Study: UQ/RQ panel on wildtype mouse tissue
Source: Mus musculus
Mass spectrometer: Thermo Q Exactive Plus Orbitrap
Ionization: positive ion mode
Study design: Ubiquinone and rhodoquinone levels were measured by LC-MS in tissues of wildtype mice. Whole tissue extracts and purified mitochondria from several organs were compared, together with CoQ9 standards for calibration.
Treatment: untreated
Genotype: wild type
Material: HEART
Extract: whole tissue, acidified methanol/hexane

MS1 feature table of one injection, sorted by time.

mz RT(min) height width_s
699.397 6.80 1.6e4 7
908.760 6.80 1.5e4 6
661.496 6.80 1.5e4 10
732.554 6.80 1.4e4 11
837.587 6.80 1.4e4 33
940.254 6.80 1.3e4 7
801.595 6.80 1.3e4 5
866.703 6.80 1.3e4 17
861.621 6.81 1.5e4 8
651.441 6.81 1.3e4 6
928.837 6.81 1.3e4 6
683.431 6.82 1.2e4 33
670.424 6.82 1.2e4 12
639.410 6.82 1.2e4 20
793.569 6.82 1.2e4 8
621.439 6.83 2.8e4 57
626.398 6.83 2.0e4 54
796.528 6.83 1.6e4 7
882.748 6.83 1.4e4 7
659.513 6.83 1.2e4 21
927.251 6.84 1.5e4 9
767.530 6.84 1.3e4 42
927.727 6.85 1.7e4 5
750.527 6.86 1.5e4 62
924.769 6.87 1.8e4 10
652.445 6.87 1.5e4 12
648.472 6.87 1.2e4 10
853.172 6.88 1.3e4 9
650.438 6.89 1.5e4 22
651.440 6.89 1.2e4 9
915.721 6.90 2.0e4 6
619.428 6.90 1.7e4 22
633.447 6.90 1.3e4 7
901.231 6.90 1.1e4 6
822.763 6.91 2.7e4 6
914.744 6.92 2.5e4 11
938.715 6.92 2.5e4 20
660.493 6.92 1.7e4 69
704.514 6.92 1.5e4 23
666.461 6.92 1.5e4 30
983.815 6.92 1.4e4 9
648.462 6.92 1.2e4 7
716.554 6.93 1.7e4 70
732.556 6.93 1.6e4 2
945.738 6.94 1.3e4 12
939.725 6.95 2.3e4 10
887.708 6.95 2.0e4 12
951.670 6.95 1.7e4 15
926.812 6.95 1.5e4 13
943.731 6.95 1.4e4 4
731.560 6.95 1.2e4 4
649.436 6.96 2.5e4 52
713.445 6.98 2.7e4 102
898.746 6.98 2.2e4 9
774.443 6.98 2.2e4 13
915.702 6.98 2.0e4 13
643.365 6.98 1.8e4 25
775.573 6.98 1.7e4 34
892.688 6.98 1.7e4 24
865.674 6.98 1.4e4 29
905.595 6.98 1.4e4 5
927.701 6.98 1.4e4 7
707.476 6.98 1.4e4 25
889.661 6.98 1.4e4 14
788.608 6.98 1.2e4 3
912.715 6.99 3.2e4 23
880.770 6.99 3.2e4 6
957.796 6.99 3.1e4 11
863.618 6.99 2.2e4 38
631.547 6.99 2.0e4 29
861.612 6.99 1.6e4 13
899.726 6.99 1.5e4 14
866.691 6.99 1.5e4 6
952.828 6.99 1.4e4 10
943.717 7.00 2.0e4 26
841.676 7.00 1.7e4 16
946.729 7.00 1.5e4 10
941.719 7.00 1.5e4 18
801.594 7.00 1.3e4 30
973.763 7.01 3.1e4 11
917.708 7.01 2.8e4 47
891.697 7.01 2.4e4 14
677.478 7.01 1.8e4 19
757.460 7.01 1.4e4 18
647.473 7.01 1.3e4 10
705.503 7.01 1.2e4 14
886.705 7.02 2.3e4 23
843.684 7.05 1.3e4 6
880.613 7.05 1.2e4 7
866.688 7.06 1.2e4 8
737.549 7.08 2.6e4 16
920.729 7.09 3.1e4 31
891.689 7.09 2.6e4 17
908.680 7.09 2.3e4 15
938.726 7.09 2.2e4 18
951.686 7.09 2.1e4 10
871.730 7.09 1.9e4 5
882.659 7.09 1.7e4 15
928.710 7.09 1.7e4 8
918.695 7.09 1.4e4 6
793.568 7.09 1.3e4 4
731.409 7.09 1.2e4 2
661.493 7.09 1.2e4 10
967.676 7.10 1.6e4 8
677.467 7.10 1.6e4 6
889.646 7.10 1.2e4 7
817.472 7.12 2.2e4 5
879.746 7.12 1.9e4 3
881.639 7.12 1.7e4 10
727.460 7.13 1.3e4 11
639.412 7.13 1.1e4 12
888.811 7.14 2.4e4 7
635.464 7.14 1.7e4 24
853.742 7.14 1.6e4 4
701.412 7.14 1.4e4 23
732.555 7.14 1.3e4 4
813.612 7.14 1.3e4 9
900.796 7.14 1.2e4 6
880.612 7.14 1.1e4 4
861.604 7.16 1.4e4 15
846.624 7.16 1.3e4 38
730.561 7.16 1.2e4 16
870.718 7.18 2.5e4 17
858.684 7.18 1.8e4 8
882.673 7.18 1.7e4 4
862.785 7.18 1.5e4 6
881.655 7.18 1.5e4 4
626.668 7.19 2.5e4 15
841.710 7.19 1.5e4 8
853.725 7.19 1.3e4 6
929.691 7.19 1.3e4 7
879.755 7.19 1.2e4 6
737.553 7.20 2.1e4 14
857.688 7.20 1.7e4 4
914.729 7.20 1.5e4 11
727.468 7.20 1.5e4 4
918.706 7.21 1.6e4 18
887.706 7.21 1.4e4 9
868.715 7.22 2.3e4 6
845.614 7.22 1.3e4 25
889.660 7.22 1.3e4 6
793.570 7.22 1.2e4 22
843.708 7.22 1.1e4 6
642.510 7.23 1.8e4 69
927.699 7.24 1.7e4 7
772.756 7.24 1.6e4 6
947.738 7.25 1.3e4 4
983.813 7.25 1.3e4 6
751.522 7.26 1.3e4 36
915.710 7.27 1.7e4 4
801.607 7.27 1.3e4 6
710.504 7.28 1.2e4 6
941.742 7.29 1.8e4 7
841.680 7.30 1.3e4 5
930.850 7.30 1.2e4 7
951.787 7.31 2.3e4 5
975.766 7.31 1.7e4 28
677.470 7.32 2.8e4 21
965.730 7.32 1.8e4 13
707.481 7.32 1.4e4 13
887.691 7.32 1.3e4 10
614.488 7.33 1.8e4 32
889.653 7.33 1.4e4 9
683.440 7.33 1.3e4 9
938.742 7.33 1.3e4 4
992.751 7.33 1.3e4 14
643.369 7.34 1.4e4 25
796.542 7.34 1.4e4 40
661.499 7.34 1.3e4 15
976.774 7.34 1.3e4 8
704.514 7.34 1.2e4 47
905.641 7.35 1.9e4 12
858.672 7.35 1.7e4 9
601.517 7.35 1.3e4 17
647.462 7.35 1.3e4 4
619.431 7.36 1.4e4 7
943.270 7.36 1.2e4 8
723.509 7.37 1.8e4 39
732.550 7.37 1.5e4 30
792.571 7.37 1.2e4 7
880.618 7.38 1.3e4 7
926.754 7.39 2.9e4 12
651.452 7.39 2.3e4 22
614.491 7.39 1.7e4 45
927.726 7.39 1.6e4 20
840.664 7.39 1.5e4 16
799.582 7.39 1.2e4 10
714.444 7.39 1.1e4 4
939.735 7.40 3.0e4 55
819.598 7.40 2.0e4 119
942.274 7.40 1.6e4 10
931.676 7.40 1.5e4 18
814.645 7.40 1.4e4 26
730.567 7.40 1.3e4 18
767.537 7.40 1.2e4 14
652.447 7.41 2.5e4 19
929.265 7.43 1.4e4 13
653.452 7.44 1.8e4 20
753.505 7.44 1.5e4 42
810.550 7.44 1.4e4 11
